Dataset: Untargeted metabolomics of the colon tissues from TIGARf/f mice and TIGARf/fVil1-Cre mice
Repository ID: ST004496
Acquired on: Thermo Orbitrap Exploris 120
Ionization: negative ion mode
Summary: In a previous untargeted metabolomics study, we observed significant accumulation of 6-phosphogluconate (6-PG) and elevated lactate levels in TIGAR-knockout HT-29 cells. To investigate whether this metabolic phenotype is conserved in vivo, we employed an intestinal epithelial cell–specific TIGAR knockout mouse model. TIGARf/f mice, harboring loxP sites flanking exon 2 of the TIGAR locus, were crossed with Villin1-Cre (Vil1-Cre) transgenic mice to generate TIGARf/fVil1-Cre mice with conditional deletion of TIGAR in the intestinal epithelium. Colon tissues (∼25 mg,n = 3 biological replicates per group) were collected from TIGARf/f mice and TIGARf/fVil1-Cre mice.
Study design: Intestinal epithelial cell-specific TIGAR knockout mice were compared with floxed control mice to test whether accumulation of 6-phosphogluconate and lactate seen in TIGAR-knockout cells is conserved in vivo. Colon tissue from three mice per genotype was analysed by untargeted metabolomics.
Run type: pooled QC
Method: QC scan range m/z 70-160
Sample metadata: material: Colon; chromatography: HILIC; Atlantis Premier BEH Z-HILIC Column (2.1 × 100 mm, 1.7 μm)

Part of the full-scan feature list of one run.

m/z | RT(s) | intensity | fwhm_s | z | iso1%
80.002 | 531 | 1.1e5 | 6 | - | -
146.969 | 531 | 3.8e4 | 11 | - | -
114.056 | 531 | 2.5e4 | 51 | - | -
103.017 | 531 | 1.3e4 | 2 | - | -
129.019 | 531 | 5.7e3 | 19 | - | -
143.108 | 532 | 9.9e4 | 12 | - | -
145.027 | 532 | 7.9e4 | 8 | - | -
94.981 | 532 | 1.1e5 | 3 | - | -
114.920 | 532 | 7.2e3 | 4 | - | -
109.016 | 533 | 7.0e4 | 3 | - | -
74.025 | 533 | 5.0e4 | 17 | - | -
112.999 | 533 | 3.4e4 | 5 | - | -
75.009 | 533 | 4.3e4 | 6 | - | -
139.985 | 533 | 8.4e3 | 30 | - | -
118.016 | 534 | 8.2e4 | 17 | - | -
90.010 | 534 | 3.2e4 | 4 | - | -
112.054 | 534 | 1.5e4 | 8 | - | -
71.014 | 534 | 1.4e4 | 3 | - | -
132.868 | 534 | 1.3e4 | 10 | - | -
112.986 | 534 | 7.0e4 | 6 | - | -
97.041 | 534 | 8.8e3 | 85 | - | -
123.031 | 534 | 7.8e3 | 9 | - | -
145.027 | 535 | 8.3e4 | 3 | - | -
98.025 | 535 | 7.6e4 | 4 | - | -
104.013 | 535 | 7.1e4 | 8 | - | -
111.031 | 535 | 1.0e4 | 6 | - | -
143.108 | 535 | 9.7e4 | 3 | - | -
76.970 | 535 | 5.0e4 | 15 | - | -
112.015 | 535 | 4.8e4 | 15 | - | -
95.025 | 535 | 2.6e4 | 19 | - | -
119.036 | 535 | 2.1e4 | 8 | - | -
116.025 | 535 | 1.7e4 | 25 | - | -
118.024 | 535 | 6.2e3 | 54 | - | -
115.004 | 535 | 5.3e3 | 42 | - | -
80.002 | 536 | 1.2e5 | 16 | - | -
94.981 | 536 | 1.2e5 | 5 | - | -
92.013 | 536 | 3.8e4 | 8 | - | -
108.020 | 536 | 7.9e3 | 66 | - | -
144.032 | 536 | 6.7e4 | 75 | - | -
92.025 | 536 | 4.3e4 | 8 | - | -
122.035 | 536 | 2.0e4 | 6 | - | -
113.036 | 536 | 1.7e4 | 14 | - | -
125.010 | 536 | 5.2e3 | 6 | - | -
134.895 | 537 | 9.0e4 | 5 | - | -
118.016 | 537 | 8.2e4 | 3 | - | -
109.016 | 537 | 6.8e4 | 5 | - | -
103.018 | 537 | 1.7e4 | 8 | - | -
120.017 | 537 | 7.1e3 | 10 | - | -
120.038 | 537 | 7.1e3 | 5 | - | -
116.972 | 537 | 1.9e4 | 24 | - | -
132.929 | 537 | 8.2e3 | 46 | - | -
145.027 | 538 | 8.2e4 | 3 | - | -
94.981 | 538 | 1.3e5 | 3 | - | -
130.931 | 538 | 1.6e4 | 11 | - | -
114.921 | 538 | 8.6e3 | 18 | - | -
127.989 | 538 | 7.1e3 | 113 | - | -
117.929 | 539 | 4.5e4 | 12 | - | -
92.013 | 539 | 3.8e4 | 5 | 1 | 12
124.007 | 539 | 1.9e4 | 57 | - | -
118.927 | 539 | 1.2e4 | 8 | - | -
94.030 | 539 | 8.7e3 | 7 | - | -
123.031 | 539 | 7.7e3 | 6 | - | -
79.018 | 539 | 3.3e4 | 14 | - | -
112.015 | 540 | 4.6e4 | 2 | - | -
113.055 | 540 | 3.3e4 | 15 | - | -
134.895 | 540 | 9.3e4 | 5 | - | -
98.025 | 540 | 7.9e4 | 3 | - | -
87.045 | 540 | 2.9e4 | 13 | - | -
145.027 | 541 | 8.7e4 | 4 | - | -
112.986 | 541 | 7.0e4 | 2 | - | -
96.009 | 541 | 6.7e4 | 11 | - | -
111.031 | 541 | 9.3e3 | 9 | - | -
98.025 | 542 | 8.7e4 | 4 | - | -
112.015 | 543 | 4.6e4 | 3 | - | -
130.931 | 543 | 1.6e4 | 10 | - | -
112.986 | 543 | 7.4e4 | 6 | - | -
146.969 | 543 | 3.7e4 | 6 | - | -
85.029 | 543 | 3.7e4 | 10 | - | -
112.054 | 543 | 1.5e4 | 6 | - | -
94.030 | 543 | 7.6e3 | 3 | - | -
98.956 | 543 | 5.3e3 | 43 | - | -
143.108 | 544 | 1.1e5 | 4 | - | -
118.016 | 544 | 8.4e4 | 4 | - | -
156.012 | 544 | 4.7e3 | 63 | - | -
92.013 | 544 | 4.0e4 | 3 | - | -
124.040 | 544 | 6.0e3 | 30 | - | -
134.895 | 545 | 1.0e5 | 4 | - | -
112.015 | 545 | 4.8e4 | 3 | - | -
135.042 | 545 | 1.2e5 | 5 | - | -
143.108 | 545 | 1.1e5 | 3 | - | -
75.009 | 545 | 4.1e4 | 9 | - | -
79.018 | 545 | 3.0e4 | 3 | - | -
84.991 | 546 | 1.1e5 | 8 | - | -
88.040 | 546 | 9.8e4 | 3 | - | -
119.036 | 546 | 2.4e4 | 29 | - | -
112.922 | 546 | 2.3e4 | 11 | - | -
146.960 | 546 | 1.6e4 | 4 | - | -
146.959 | 546 | 1.4e4 | 10 | - | -
112.040 | 546 | 7.9e3 | 3 | - | -
124.052 | 547 | 5.8e3 | 42 | - | -
98.025 | 547 | 7.9e4 | 4 | - | -
74.025 | 547 | 4.8e4 | 20 | - | -
112.015 | 547 | 4.7e4 | 3 | - | -
92.013 | 547 | 4.1e4 | 6 | - | -
121.944 | 547 | 2.8e4 | 29 | - | -
95.025 | 547 | 2.6e4 | 12 | - | -
129.019 | 547 | 4.9e3 | 9 | - | -
119.017 | 548 | 1.2e5 | 41 | - | -
140.047 | 548 | 1.4e4 | 33 | - | -
88.040 | 548 | 9.5e4 | 3 | - | -
145.027 | 548 | 8.3e4 | 15 | - | -
104.013 | 548 | 6.4e4 | 7 | - | -
76.970 | 548 | 5.6e4 | 27 | - | -
85.029 | 548 | 3.7e4 | 3 | - | -
72.993 | 548 | 1.7e4 | 42 | - | -
71.014 | 548 | 1.6e4 | 16 | - | -
134.895 | 549 | 1.0e5 | 5 | - | -
109.016 | 549 | 7.7e4 | 8 | 1 | 4
103.018 | 549 | 1.6e4 | 4 | - | -
127.897 | 549 | 1.1e4 | 39 | - | -
84.991 | 549 | 1.1e5 | 4 | - | -
98.025 | 549 | 8.7e4 | 6 | 1 | 6
86.000 | 549 | 6.9e4 | 4 | - | -
96.009 | 549 | 6.7e4 | 2 | - | -
112.015 | 549 | 4.5e4 | 4 | - | -
87.045 | 549 | 2.8e4 | 9 | - | -
83.026 | 549 | 5.7e3 | 4 | - | -
121.041 | 549 | 5.1e3 | 10 | - | -
88.040 | 550 | 9.0e4 | 3 | - | -
85.029 | 550 | 3.7e4 | 6 | - | -
98.025 | 550 | 8.3e4 | 3 | 1 | 6
75.009 | 550 | 4.0e4 | 6 | - | -
130.087 | 550 | 3.5e4 | 16 | - | -
115.076 | 550 | 1.7e4 | 49 | - | -
96.976 | 550 | 9.5e3 | 85 | - | -
112.041 | 550 | 8.6e3 | 12 | - | -
141.010 | 550 | 7.3e3 | 19 | - | -
155.027 | 550 | 5.5e3 | 39 | - | -
94.030 | 551 | 7.6e3 | 7 | - | -
137.918 | 551 | 6.0e3 | 74 | - | -
92.013 | 552 | 3.6e4 | 3 | - | -
90.028 | 552 | 9.9e3 | 27 | - | -
112.986 | 552 | 7.2e4 | 10 | - | -
103.018 | 552 | 1.6e4 | 3 | - | -
146.959 | 552 | 1.4e4 | 8 | - | -
94.925 | 552 | 9.2e3 | 75 | - | -
80.002 | 553 | 1.2e5 | 7 | - | -
95.025 | 553 | 2.6e4 | 11 | - | -
143.108 | 553 | 1.1e5 | 5 | - | -
104.013 | 553 | 6.6e4 | 5 | - | -
92.013 | 553 | 3.6e4 | 3 | - | -
88.040 | 554 | 8.6e4 | 4 | - | -
146.969 | 554 | 3.5e4 | 8 | - | -
95.980 | 554 | 8.9e3 | 47 | - | -
129.019 | 554 | 5.3e3 | 4 | - | -
112.922 | 554 | 2.4e4 | 7 | - | -
113.036 | 554 | 1.8e4 | 14 | - | -
83.026 | 554 | 5.8e3 | 8 | - | -
121.944 | 555 | 2.8e4 | 7 | - | -
127.001 | 555 | 1.2e4 | 85 | - | -
109.016 | 555 | 7.0e4 | 7 | - | -
93.009 | 555 | 4.7e4 | 3 | - | -
112.015 | 555 | 4.6e4 | 5 | - | -
92.025 | 555 | 4.5e4 | 31 | - | -
135.971 | 555 | 1.5e4 | 46 | - | -
132.929 | 555 | 8.7e3 | 21 | - | -
141.895 | 555 | 6.0e3 | 98 | - | -
146.926 | 555 | 5.0e3 | 16 | - | -
90.010 | 556 | 3.5e4 | 13 | - | -
129.092 | 556 | 1.5e4 | 44 | - | -
92.928 | 556 | 1.5e4 | 68 | - | -
88.040 | 557 | 9.1e4 | 5 | - | -
98.025 | 557 | 8.4e4 | 4 | - | -
100.946 | 557 | 4.8e4 | 65 | - | -
113.055 | 557 | 2.9e4 | 7 | - | -
112.922 | 557 | 2.3e4 | 3 | - | -
111.009 | 557 | 1.7e4 | 93 | - | -
103.018 | 557 | 1.6e4 | 4 | - | -
143.108 | 557 | 1.2e5 | 10 | - | -
75.009 | 557 | 4.2e4 | 5 | - | -
79.018 | 557 | 3.3e4 | 10 | - | -
106.028 | 557 | 2.6e4 | 27 | - | -
116.025 | 557 | 1.5e4 | 11 | - | -
118.016 | 558 | 8.8e4 | 2 | - | -
145.027 | 558 | 8.3e4 | 2 | - | -
86.000 | 558 | 7.5e4 | 9 | - | -
112.015 | 558 | 4.8e4 | 3 | 1 | 5
116.934 | 558 | 4.5e4 | 84 | - | -
92.013 | 558 | 4.0e4 | 11 | - | -
85.029 | 558 | 3.7e4 | 6 | - | -
136.015 | 558 | 1.3e4 | 76 | - | -
99.926 | 558 | 1.2e4 | 23 | - | -
135.042 | 558 | 1.3e5 | 18 | - | -
109.016 | 558 | 7.7e4 | 4 | - | -
112.999 | 558 | 3.0e4 | 4 | - | -
129.056 | 558 | 2.6e4 | 53 | - | -
94.024 | 558 | 2.1e4 | 47 | - | -
122.025 | 558 | 8.6e3 | 6 | - | -
123.031 | 558 | 8.0e3 | 6 | - | -
138.020 | 559 | 2.0e4 | 43 | - | -
114.921 | 559 | 8.9e3 | 14 | - | -
100.934 | 559 | 6.2e3 | 33 | - | -
134.895 | 560 | 1.1e5 | 13 | - | -
129.019 | 560 | 5.7e3 | 11 | - | -
93.009 | 560 | 5.5e4 | 7 | - | -
135.020 | 560 | 5.1e4 | 51 | - | -
121.944 | 560 | 2.9e4 | 6 | - | -
102.010 | 560 | 1.9e4 | 40 | - | -
124.002 | 560 | 1.9e4 | 19 | - | -
118.005 | 560 | 6.0e3 | 15 | - | -
112.015 | 561 | 4.7e4 | 3 | - | -
146.959 | 561 | 1.4e4 | 12 | - | -
120.017 | 561 | 7.0e3 | 24 | - | -
79.030 | 561 | 4.7e3 | 46 | - | -
98.025 | 561 | 8.7e4 | 4 | - | -
103.018 | 561 | 1.7e4 | 3 | - | -
136.863 | 561 | 1.0e4 | 29 | - | -
88.040 | 562 | 8.7e4 | 3 | - | -
117.929 | 562 | 4.7e4 | 29 | - | -
87.045 | 562 | 2.8e4 | 9 | 1 | 7
127.015 | 562 | 1.5e4 | 31 | - | -
115.921 | 562 | 9.5e3 | 40 | - | -
74.033 | 562 | 7.7e3 | 56 | - | -
138.988 | 562 | 7.0e3 | 31 | - | -
112.999 | 563 | 3.1e4 | 7 | - | -
112.922 | 563 | 2.2e4 | 5 | - | -
122.035 | 563 | 2.1e4 | 33 | - | -
103.957 | 563 | 2.1e4 | 28 | - | -
111.031 | 563 | 9.5e3 | 8 | - | -
132.900 | 563 | 6.6e3 | 71 | - | -
80.002 | 563 | 1.1e5 | 6 | - | -
118.016 | 563 | 8.3e4 | 6 | - | -
111.020 | 563 | 5.7e4 | 5 | - | -
157.123 | 563 | 5.5e4 | 59 | - | -
108.032 | 563 | 3.9e4 | 34 | - | -
112.054 | 563 | 1.3e4 | 4 | - | -
112.057 | 563 | 5.4e3 | 9 | - | -
84.991 | 564 | 1.1e5 | 13 | - | -
95.025 | 564 | 2.7e4 | 10 | - | -
74.004 | 564 | 8.8e3 | 65 | - | -
123.902 | 564 | 6.2e4 | 41 | - | -
110.000 | 564 | 2.2e4 | 32 | - | -
130.931 | 564 | 2.1e4 | 13 | - | -
103.018 | 564 | 1.7e4 | 5 | - | -
126.976 | 564 | 1.7e4 | 44 | - | -
86.008 | 564 | 1.6e4 | 93 | - | -
118.927 | 564 | 1.2e4 | 3 | - | -
86.001 | 564 | 6.3e3 | 8 | - | -
99.957 | 564 | 5.3e3 | 14 | - | -
121.041 | 564 | 5.1e3 | 7 | - | -
86.025 | 565 | 7.9e3 | 34 | - | -
119.019 | 565 | 5.4e3 | 19 | - | -
144.046 | 565 | 6.8e3 | 100 | - | -
144.111 | 566 | 1.1e4 | 51 | - | -
111.031 | 566 | 9.8e3 | 29 | - | -
94.981 | 566 | 1.3e5 | 2 | - | -
98.025 | 566 | 8.6e4 | 9 | - | -
85.006 | 566 | 8.0e3 | 4 | - | -
80.002 | 567 | 1.1e5 | 2 | - | -
113.055 | 567 | 2.9e4 | 7 | - | -
147.946 | 567 | 8.8e3 | 109 | - | -
109.016 | 567 | 7.3e4 | 23 | - | -
146.960 | 567 | 1.5e4 | 8 | - | -
114.921 | 567 | 8.8e3 | 6 | - | -
112.041 | 567 | 8.3e3 | 9 | - | -
118.016 | 568 | 8.6e4 | 6 | - | -
123.902 | 568 | 6.5e4 | 5 | - | -
132.868 | 568 | 3.0e4 | 34 | - | -
134.865 | 568 | 1.9e4 | 36 | - | -
111.020 | 568 | 5.7e4 | 6 | 1 | 7
130.992 | 568 | 5.1e4 | 53 | - | -
112.015 | 568 | 4.6e4 | 8 | - | -
93.009 | 568 | 3.8e4 | 4 | - | -
130.087 | 568 | 3.4e4 | 14 | - | -
112.999 | 568 | 3.3e4 | 3 | - | -
114.936 | 569 | 8.8e4 | 82 | - | -
112.986 | 569 | 7.9e4 | 8 | - | -
85.029 | 569 | 3.8e4 | 4 | 1 | 6
129.019 | 569 | 5.1e3 | 4 | - | -
86.000 | 569 | 8.8e4 | 11 | - | -
148.970 | 569 | 2.6e4 | 34 | - | -
118.927 | 569 | 1.1e4 | 4 | - | -
119.947 | 570 | 7.7e4 | 3 | - | -
96.009 | 570 | 7.1e4 | 5 | - | -
123.902 | 570 | 5.9e4 | 2 | - | -
157.123 | 570 | 5.7e4 | 3 | 1 | 10
102.064 | 570 | 1.3e4 | 148 | - | -
83.026 | 570 | 6.5e3 | 4 | - | -
121.041 | 570 | 5.2e3 | 4 | - | -
117.021 | 571 | 9.4e4 | 238 | - | -
118.016 | 571 | 8.4e4 | 3 | - | -
103.018 | 571 | 1.7e4 | 5 | - | -
84.991 | 572 | 1.2e5 | 7 | - | -
134.011 | 572 | 3.8e4 | 2 | - | -
123.019 | 572 | 3.1e4 | 2 | - | -
106.028 | 573 | 2.4e4 | 2 | - | -
82.029 | 573 | 2.5e4 | 5 | - | -
92.013 | 574 | 4.2e4 | 4 | 1 | 14
108.031 | 574 | 3.8e4 | 4 | - | -
84.991 | 574 | 1.3e5 | 3 | - | -
117.021 | 574 | 9.5e4 | 2 | - | -
144.032 | 574 | 7.2e4 | 25 | - | -
136.026 | 574 | 5.0e4 | 129 | - | -
112.999 | 574 | 3.2e4 | 5 | - | -
103.017 | 574 | 1.6e4 | 2 | - | -
120.026 | 574 | 8.2e3 | 8 | - | -
107.024 | 575 | 2.4e4 | 2 | - | -
80.002 | 575 | 1.3e5 | 8 | - | -
117.021 | 575 | 9.0e4 | 1 | - | -
108.031 | 575 | 3.9e4 | 1 | - | -
79.018 | 575 | 3.8e4 | 6 | - | -
94.024 | 576 | 2.0e4 | 1 | - | -
103.018 | 576 | 1.5e4 | 2 | - | -
136.015 | 576 | 8.4e3 | 2 | - | -
93.017 | 576 | 6.1e3 | 3 | - | -
117.021 | 576 | 9.4e4 | 1 | - | -
94.024 | 576 | 1.9e4 | 1 | - | -
92.025 | 578 | 2.3e4 | 3 | 1 | 8
121.016 | 578 | 1.0e5 | 153 | - | -
118.016 | 578 | 9.4e4 | 5 | - | -
92.013 | 578 | 4.2e4 | 3 | - | -
79.018 | 578 | 3.7e4 | 3 | - | -
106.028 | 578 | 2.9e4 | 5 | - | -
119.036 | 578 | 2.2e4 | 5 | - | -
107.012 | 578 | 1.8e4 | 146 | - | -
136.015 | 578 | 1.0e4 | 3 | - | -
109.028 | 578 | 4.9e3 | 24 | - | -
117.021 | 578 | 1.0e5 | 12 | - | -
144.032 | 578 | 7.0e4 | 5 | - | -
112.015 | 578 | 4.9e4 | 10 | - | -
123.019 | 578 | 3.5e4 | 8 | - | -
130.028 | 578 | 1.1e4 | 33 | - | -
107.024 | 580 | 2.9e4 | 4 | - | -
136.015 | 580 | 9.2e3 | 2 | - | -
118.024 | 580 | 6.4e3 | 24 | - | -
145.027 | 580 | 9.6e4 | 29 | - | -
134.011 | 580 | 4.0e4 | 11 | - | -
112.999 | 580 | 3.2e4 | 11 | - | -
103.018 | 580 | 1.7e4 | 4 | - | -
92.025 | 581 | 2.3e4 | 4 | - | -
107.013 | 581 | 1.8e4 | 7 | - | -
120.026 | 581 | 9.9e3 | 6 | - | -
144.032 | 581 | 6.9e4 | 1 | - | -
112.015 | 581 | 4.8e4 | 1 | - | -
92.013 | 581 | 4.3e4 | 3 | 1 | 13
136.015 | 581 | 8.5e3 | 4 | - | -
108.032 | 581 | 3.7e4 | 2 | - | -
103.018 | 581 | 1.7e4 | 1 | - | -
92.013 | 582 | 3.8e4 | 1 | - | -
120.021 | 582 | 3.1e4 | 4 | - | -
82.029 | 582 | 2.5e4 | 2 | - | -
112.015 | 583 | 4.5e4 | 3 | - | -
106.028 | 583 | 2.5e4 | 2 | - | -
80.002 | 584 | 1.3e5 | 3 | - | -
144.032 | 584 | 6.8e4 | 3 | - | -
136.026 | 584 | 5.1e4 | 9 | - | -
92.013 | 584 | 4.3e4 | 3 | 1 | 11
108.032 | 584 | 3.8e4 | 2 | - | -
103.018 | 584 | 1.7e4 | 4 | - | -
123.019 | 584 | 3.5e4 | 5 | - | -
90.010 | 584 | 2.6e4 | 3 | - | -
120.027 | 584 | 1.1e4 | 3 | - | -
134.011 | 585 | 4.0e4 | 3 | - | -
106.028 | 585 | 2.7e4 | 2 | - | -
107.024 | 586 | 2.4e4 | 0 | - | -
94.024 | 587 | 1.8e4 | 1 | - | -
103.018 | 587 | 1.7e4 | 2 | - | -
120.021 | 587 | 2.9e4 | 2 | - | -
92.013 | 588 | 4.3e4 | 3 | - | -
120.026 | 588 | 8.2e3 | 3 | - | -
120.026 | 589 | 7.9e3 | 9 | - | -
134.011 | 589 | 3.6e4 | 6 | - | -
106.028 | 589 | 2.6e4 | 4 | - | -
90.010 | 589 | 2.6e4 | 7 | - | -
107.024 | 589 | 2.7e4 | 4 | - | -
84.991 | 590 | 1.3e5 | 7 | - | -
80.002 | 590 | 1.3e5 | 7 | - | -
92.013 | 590 | 4.3e4 | 2 | - | -
79.018 | 590 | 3.7e4 | 10 | - | -
121.029 | 590 | 2.5e4 | 10 | - | -
92.025 | 590 | 2.4e4 | 9 | - | -
103.018 | 590 | 1.7e4 | 3 | - | -
136.015 | 590 | 8.7e3 | 6 | - | -
118.016 | 591 | 9.5e4 | 3 | - | -
108.032 | 591 | 3.8e4 | 3 | - | -
112.999 | 591 | 2.9e4 | 5 | - | -
106.029 | 591 | 2.8e4 | 3 | - | -
107.012 | 591 | 1.7e4 | 1 | - | -
109.016 | 592 | 5.3e4 | 1 | - | -
136.026 | 592 | 5.0e4 | 9 | - | -
123.019 | 592 | 3.4e4 | 5 | - | -
92.025 | 593 | 2.1e4 | 1 | - | -
80.002 | 593 | 1.3e5 | 2 | - | -
117.021 | 593 | 9.5e4 | 2 | - | -
145.027 | 593 | 8.9e4 | 2 | - | -
134.011 | 593 | 3.6e4 | 4 | - | -
79.018 | 593 | 3.3e4 | 2 | - | -
112.999 | 593 | 3.1e4 | 7 | - | -
106.029 | 593 | 2.4e4 | 1 | - | -
103.018 | 593 | 1.7e4 | 4 | - | -
